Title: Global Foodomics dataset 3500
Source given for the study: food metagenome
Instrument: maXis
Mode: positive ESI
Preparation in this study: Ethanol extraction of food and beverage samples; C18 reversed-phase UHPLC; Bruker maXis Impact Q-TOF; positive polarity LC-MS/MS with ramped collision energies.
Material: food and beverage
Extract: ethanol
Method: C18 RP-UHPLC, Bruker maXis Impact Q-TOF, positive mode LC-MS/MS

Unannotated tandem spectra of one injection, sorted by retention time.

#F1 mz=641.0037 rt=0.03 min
602.0211|1.000
582.0151|0.226
540.0053|0.144

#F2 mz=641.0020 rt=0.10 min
622.0266|0.270
602.0193|1.000
518.0145|0.229

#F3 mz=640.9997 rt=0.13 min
602.0214|1.000
582.0198|0.247

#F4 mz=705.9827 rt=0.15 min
705.9787|0.270
645.0193|0.147
644.0134|1.000
622.0261|0.046
603.0198|0.041
602.0202|0.176
582.0178|0.043
226.9485|0.042

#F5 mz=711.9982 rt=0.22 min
368.1137|0.085
367.1110|0.564
366.1095|0.766
365.1055|1.000

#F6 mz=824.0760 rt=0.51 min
645.0079|0.049
644.0093|0.414
365.1047|0.128
204.0551|0.059
203.0530|1.000

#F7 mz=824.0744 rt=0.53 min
645.0145|0.067
644.0108|0.354
365.1048|0.105
204.0562|0.077
203.0525|1.000

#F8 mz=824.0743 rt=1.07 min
645.0190|0.078
644.0086|0.456
365.1069|0.054
204.0573|0.124
203.0535|1.000

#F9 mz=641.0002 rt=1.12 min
603.0379|0.413
602.0270|1.000
318.4947|0.361
298.4828|0.344

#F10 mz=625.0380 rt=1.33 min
623.0317|0.180
622.0288|1.000
540.0060|0.110
477.9894|0.045

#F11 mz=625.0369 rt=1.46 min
623.0320|0.167
622.0291|1.000
540.0063|0.106

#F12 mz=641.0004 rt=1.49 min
622.0186|0.373
602.0209|1.000

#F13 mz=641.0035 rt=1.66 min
602.0242|1.000
540.0082|0.130

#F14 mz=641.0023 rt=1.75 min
603.0044|0.299
602.0186|1.000

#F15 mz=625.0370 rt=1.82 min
623.0318|0.175
622.0289|1.000
540.0063|0.112
477.9899|0.043

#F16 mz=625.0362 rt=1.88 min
623.0314|0.181
622.0288|1.000
540.0068|0.112
477.9889|0.043

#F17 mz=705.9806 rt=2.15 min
705.9755|0.330
685.9685|0.073
645.0134|0.105
644.0076|1.000
622.0318|0.052
602.0275|0.209
582.0196|0.057

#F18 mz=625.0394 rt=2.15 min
623.0314|0.179
622.0287|1.000
540.0063|0.119
477.9903|0.046

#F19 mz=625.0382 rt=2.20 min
623.0320|0.176
622.0285|1.000
540.0062|0.110
477.9893|0.046

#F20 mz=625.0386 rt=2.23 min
623.0316|0.183
622.0287|1.000
540.0063|0.108
477.9896|0.040

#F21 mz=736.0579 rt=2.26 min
645.0212|0.102
644.0082|1.000
623.0424|0.078
622.0269|0.351
377.0187|0.096
167.0295|0.045
131.0017|0.163
115.0385|0.108

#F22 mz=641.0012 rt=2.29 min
602.0207|1.000

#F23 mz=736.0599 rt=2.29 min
646.0242|0.068
645.0112|0.171
644.0103|1.000
622.0328|0.294
377.0202|0.072
149.0121|0.048
131.0020|0.125
115.0354|0.096

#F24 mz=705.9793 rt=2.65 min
705.9831|0.302
645.0056|0.092
644.0117|1.000
602.0219|0.164
518.0197|0.047

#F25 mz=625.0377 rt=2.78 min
623.0321|0.172
622.0286|1.000
540.0063|0.107
477.9894|0.042

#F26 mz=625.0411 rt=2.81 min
623.0319|0.178
622.0291|1.000
540.0066|0.115
477.9895|0.044

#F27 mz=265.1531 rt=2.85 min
178.0582|0.091
177.0549|1.000
149.0605|0.153
146.0305|0.067
145.0282|0.635
117.0332|0.129

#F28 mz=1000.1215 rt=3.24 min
380.1046|0.132
379.0999|1.000
185.0432|0.105

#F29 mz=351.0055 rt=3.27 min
349.1833|1.000
254.0876|0.045
208.0739|0.063
207.0647|0.164
175.0399|0.045

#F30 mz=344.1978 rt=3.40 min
344.1986|1.000
165.1030|0.091
162.0899|0.046
138.0563|0.079
134.0970|0.117
122.0954|0.066
108.0467|0.079

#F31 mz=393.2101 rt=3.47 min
393.2107|1.000
391.2054|0.020
303.0844|0.019
219.0630|0.022
181.0479|0.018

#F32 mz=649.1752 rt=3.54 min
649.1757|1.000
647.1557|0.109
629.1426|0.094
622.0294|0.068
539.1392|0.059
527.1166|0.065
483.1170|0.085
341.0597|0.038
331.0990|0.122

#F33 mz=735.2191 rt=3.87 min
689.2123|0.219
644.0139|0.336
588.1825|0.337
587.1784|1.000
570.1729|0.205
569.1676|0.659
543.1891|0.545
525.1790|0.333
483.1671|0.189
158.9965|0.223

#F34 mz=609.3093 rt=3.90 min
609.3082|1.000
303.0532|0.113

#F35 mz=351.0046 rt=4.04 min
311.0191|0.112
274.0788|0.197
273.0766|1.000
203.0219|0.110
161.0119|0.133
153.0191|0.879
147.0449|0.234
124.9906|0.123
112.9914|0.128
98.9749|0.135

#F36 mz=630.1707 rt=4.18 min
487.1232|0.176
483.1121|0.431
476.1126|0.155
337.0544|0.096
332.1007|0.109
331.1008|1.000
325.0716|0.335
304.0904|0.118
303.0870|0.675
153.0190|0.184

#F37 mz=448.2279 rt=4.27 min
448.2273|1.000
217.1336|0.036
86.0953|0.037

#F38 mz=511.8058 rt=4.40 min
405.7277|0.260
402.2141|0.188
261.1243|0.368
235.1440|0.252
233.1272|1.000
185.1646|0.532
136.0744|0.349
86.0980|0.502
72.0811|0.171
70.0659|0.267

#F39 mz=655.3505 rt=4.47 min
655.3501|1.000
652.8592|0.050
652.3373|0.093
622.0225|0.043

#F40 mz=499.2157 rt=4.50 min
499.2158|1.000
453.2132|0.043
439.1990|0.097
438.2204|0.042
437.2200|0.217
356.1763|0.036
355.1770|0.075
120.0804|0.051

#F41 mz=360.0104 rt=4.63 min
343.0477|0.124
288.0940|0.181
287.0918|0.905
237.0272|0.151
219.0201|0.149
201.0063|0.209
161.0594|0.498
153.0181|1.000
143.0023|0.156
124.9893|0.165

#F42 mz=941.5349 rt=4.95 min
941.5346|0.923
730.9512|0.250
730.3733|0.251
441.3050|0.364
421.1722|0.704
292.1298|1.000
231.1712|0.308
211.1437|0.326
181.0970|0.303
136.0760|0.551

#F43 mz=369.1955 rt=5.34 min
358.1083|0.083
357.0992|0.143
351.1838|0.061
344.0819|0.069
343.0813|1.000
329.1008|0.053
315.0897|0.098
313.9451|0.049
287.9940|0.064
229.0739|0.097

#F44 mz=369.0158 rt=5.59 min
358.1054|0.152
357.0980|0.320
343.0828|1.000
340.0952|0.161
339.0865|0.184
329.1024|0.338
327.0870|0.171
315.0864|0.195
312.0990|0.353
311.0930|0.096

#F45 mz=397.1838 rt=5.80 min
397.1833|1.000
311.1499|0.049
133.9672|0.054
119.0854|0.043
115.9592|0.041

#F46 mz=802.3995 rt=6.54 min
766.3822|0.130
586.3137|0.224
557.3074|0.459
556.3036|1.000
538.2920|0.274
338.2774|0.308
337.2744|0.903
220.0397|0.207
188.0945|0.132
152.0702|0.163

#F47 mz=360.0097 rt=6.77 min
337.2049|0.444
319.1979|0.243
311.0663|0.385
293.0556|0.630
191.0247|0.408
158.9961|0.385
156.0355|0.741
149.0122|0.653
131.0014|1.000
98.9752|0.234

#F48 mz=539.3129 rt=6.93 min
539.3076|0.043
537.3038|1.000
484.2444|0.062
483.2458|0.576
337.2751|0.099
146.9823|0.129
104.1069|0.188

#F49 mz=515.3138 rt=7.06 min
478.3301|0.050
460.2525|0.162
459.2489|1.000
313.2744|0.244
146.9821|0.201
104.1073|0.410
86.0971|0.049

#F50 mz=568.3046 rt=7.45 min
568.3020|1.000
551.3004|0.112
550.2965|0.406
489.3356|0.192
488.3368|0.531
470.3256|0.276
414.3026|0.091
396.2986|0.095
136.0742|0.118
93.0734|0.072

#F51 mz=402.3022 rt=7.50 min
402.2978|0.093
311.2917|0.108
308.2656|0.140
307.2628|0.594
284.2666|0.211
283.2647|1.000
115.9578|0.057
109.1025|0.043
95.0866|0.121
81.0716|0.051

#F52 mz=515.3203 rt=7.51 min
515.3195|1.000
459.2491|0.032
184.0723|0.115

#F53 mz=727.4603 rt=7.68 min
727.4603|1.000
487.2759|0.026
184.0753|0.027

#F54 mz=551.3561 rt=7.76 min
551.3573|1.000
139.0741|0.044

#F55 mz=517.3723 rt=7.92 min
517.3701|1.000
184.0740|0.115
104.1071|0.046

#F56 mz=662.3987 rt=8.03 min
662.3986|1.000
549.3052|0.048
184.0704|0.040

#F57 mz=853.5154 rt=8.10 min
853.5104|1.000
531.4016|0.186
337.2736|0.166
309.2764|0.090
283.0152|0.052

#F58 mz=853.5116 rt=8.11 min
853.5152|1.000
850.5206|0.114
818.4825|0.054
787.4734|0.065
675.4443|0.069
531.3967|0.099
309.2776|0.062

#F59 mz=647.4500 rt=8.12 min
647.4483|1.000
644.0140|0.070
468.4048|0.074
353.2269|0.054
317.2070|0.133
309.2791|0.070
304.9191|0.045
226.9529|0.055
184.0738|0.135
147.1167|0.048

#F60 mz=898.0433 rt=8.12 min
898.0378|1.000
896.5054|0.553
895.5057|0.941
831.4863|0.064
683.3580|0.072
425.2038|0.066
309.2796|0.157
89.0617|0.058

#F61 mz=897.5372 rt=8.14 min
897.5424|1.000
896.0168|0.050
895.4978|0.576
831.5086|0.045
309.2810|0.081
133.0843|0.059

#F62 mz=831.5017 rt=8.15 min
831.5003|1.000
829.4918|0.041
829.0273|0.040
309.2812|0.141
209.0788|0.055
184.0788|0.052
177.1240|0.033
158.9627|0.046
133.0865|0.061

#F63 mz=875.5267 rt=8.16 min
875.5242|1.000
873.5184|0.072
873.0174|0.036
810.0002|0.035
809.4926|0.078
310.2868|0.054
309.2786|0.112
184.0759|0.047
133.0837|0.041

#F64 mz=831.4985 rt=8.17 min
831.4987|1.000
829.4907|0.054
828.9930|0.078
766.4517|0.041
765.9644|0.049
747.0100|0.039
310.2812|0.054
309.2791|0.203
184.0719|0.146
133.0891|0.052

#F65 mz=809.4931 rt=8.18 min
809.4835|1.000
806.9774|0.043
774.4683|0.044
749.5172|0.067
625.5236|0.057
310.2787|0.041
309.2802|0.152
184.0730|0.135
146.9806|0.063
133.0873|0.056

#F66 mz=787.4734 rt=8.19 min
787.4749|0.346
309.2820|0.057
185.0753|0.107
184.0735|1.000

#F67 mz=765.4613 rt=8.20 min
765.4603|1.000
763.4539|0.078
679.7310|0.045
437.2344|0.045
309.2748|0.178
185.0746|0.067
184.0738|0.207
158.9641|0.063
133.0868|0.044

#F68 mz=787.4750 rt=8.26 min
787.4738|0.574
309.2763|0.079
185.0775|0.056
184.0732|1.000

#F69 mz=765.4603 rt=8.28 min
765.4598|1.000
763.4377|0.038
700.4300|0.043
310.2855|0.068
309.2781|0.115
184.0730|0.131
133.0869|0.037

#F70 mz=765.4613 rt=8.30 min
765.4581|1.000
763.4626|0.054
310.2860|0.086
309.2800|0.178
184.0737|0.278
133.0837|0.103
109.1022|0.060

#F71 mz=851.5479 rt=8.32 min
851.5436|1.000
849.5416|0.089
572.3231|0.054
571.3080|0.063
521.3052|0.097
140.0678|0.084

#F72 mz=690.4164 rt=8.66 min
690.4156|1.000
337.1821|0.064
325.2106|0.107
184.0713|0.079

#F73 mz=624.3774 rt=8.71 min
622.0289|1.000
540.0063|0.112
477.9895|0.043

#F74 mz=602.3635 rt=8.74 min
602.3638|1.000
309.2778|0.033

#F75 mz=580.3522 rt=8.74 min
580.3506|1.000
578.6622|0.017
578.5956|0.012
310.2802|0.015
309.2777|0.065
90.9748|0.010

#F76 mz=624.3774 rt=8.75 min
622.0291|1.000
540.0061|0.106
477.9905|0.043

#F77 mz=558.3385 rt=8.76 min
558.3375|1.000
555.2598|0.006
311.2881|0.006
310.2856|0.014
309.2782|0.031
109.1013|0.006

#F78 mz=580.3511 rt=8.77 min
580.3506|1.000
578.6573|0.029
310.2823|0.021
309.2809|0.042
174.9517|0.018

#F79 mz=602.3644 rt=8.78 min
602.3672|1.000
536.3073|0.289
309.2805|0.699
200.9559|0.502

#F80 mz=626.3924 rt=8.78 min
624.0340|0.268
623.0323|1.000
541.0093|0.104

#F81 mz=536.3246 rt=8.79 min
536.3231|1.000
435.2186|0.009
310.2820|0.009
309.2781|0.058
133.0893|0.009
97.1020|0.010

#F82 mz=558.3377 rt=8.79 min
558.3382|1.000
555.2612|0.041
311.2943|0.044
309.2852|0.147

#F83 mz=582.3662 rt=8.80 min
582.3658|1.000
580.8488|0.081
580.3517|0.098
579.6614|0.022
558.0106|0.025
309.2778|0.061
207.0996|0.018
174.9524|0.019

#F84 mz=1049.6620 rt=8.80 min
1049.6620|1.000

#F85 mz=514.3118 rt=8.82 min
514.3106|1.000
511.3145|0.039
309.2838|0.043
174.0759|0.024
121.0637|0.020

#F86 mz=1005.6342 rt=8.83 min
1005.6336|1.000
1002.7368|0.021
808.5801|0.021
601.5156|0.054
600.5038|0.024
599.5103|0.092
310.2871|0.019
309.2788|0.020
308.2906|0.065
306.2784|0.129

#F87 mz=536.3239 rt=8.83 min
536.3202|1.000
419.2889|0.328
310.2887|0.427
309.2834|0.594
235.1348|0.276

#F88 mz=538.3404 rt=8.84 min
538.3403|1.000
536.8207|0.016
536.6120|0.015
536.3297|0.023
311.2928|0.014
309.2769|0.059
283.2668|0.015
200.9517|0.022
123.0427|0.018

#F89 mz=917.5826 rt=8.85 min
917.5811|1.000
309.2779|0.006
179.0639|0.005

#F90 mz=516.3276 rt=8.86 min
516.3270|1.000
514.8079|0.020
514.3096|0.022
309.2806|0.046

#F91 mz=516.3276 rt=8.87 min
516.3256|1.000
514.3149|0.073
309.2811|0.072
237.1123|0.027
184.0721|0.044
81.0706|0.018

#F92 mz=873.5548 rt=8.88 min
873.5530|1.000
184.0743|0.023

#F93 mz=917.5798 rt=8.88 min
917.5844|1.000
309.2896|0.058

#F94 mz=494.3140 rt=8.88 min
494.3139|1.000
309.2789|0.062
184.0798|0.030
158.9662|0.031

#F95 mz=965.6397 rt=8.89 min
965.6366|1.000
962.6242|0.012
961.6259|0.026
309.2781|0.013

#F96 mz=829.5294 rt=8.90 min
829.5271|1.000
827.4835|0.009
689.6334|0.009
200.9525|0.009
184.0723|0.038
146.9814|0.013

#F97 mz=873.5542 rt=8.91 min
873.5564|1.000
808.5858|0.214
688.6144|0.195
687.6343|0.237
309.2805|0.841
261.2166|0.237
184.0732|0.388

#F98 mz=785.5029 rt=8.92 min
785.5030|0.491
184.0738|1.000

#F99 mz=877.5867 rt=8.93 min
877.5857|1.000
875.5657|0.006
874.5516|0.010
873.5678|0.006
695.4586|0.006
337.2746|0.014
310.2825|0.006
309.2799|0.008
261.2210|0.009
216.9205|0.005

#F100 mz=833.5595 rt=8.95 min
833.5594|1.000
831.5275|0.021
830.5380|0.012
776.5971|0.006
551.2924|0.006
309.2812|0.008
184.0746|0.010
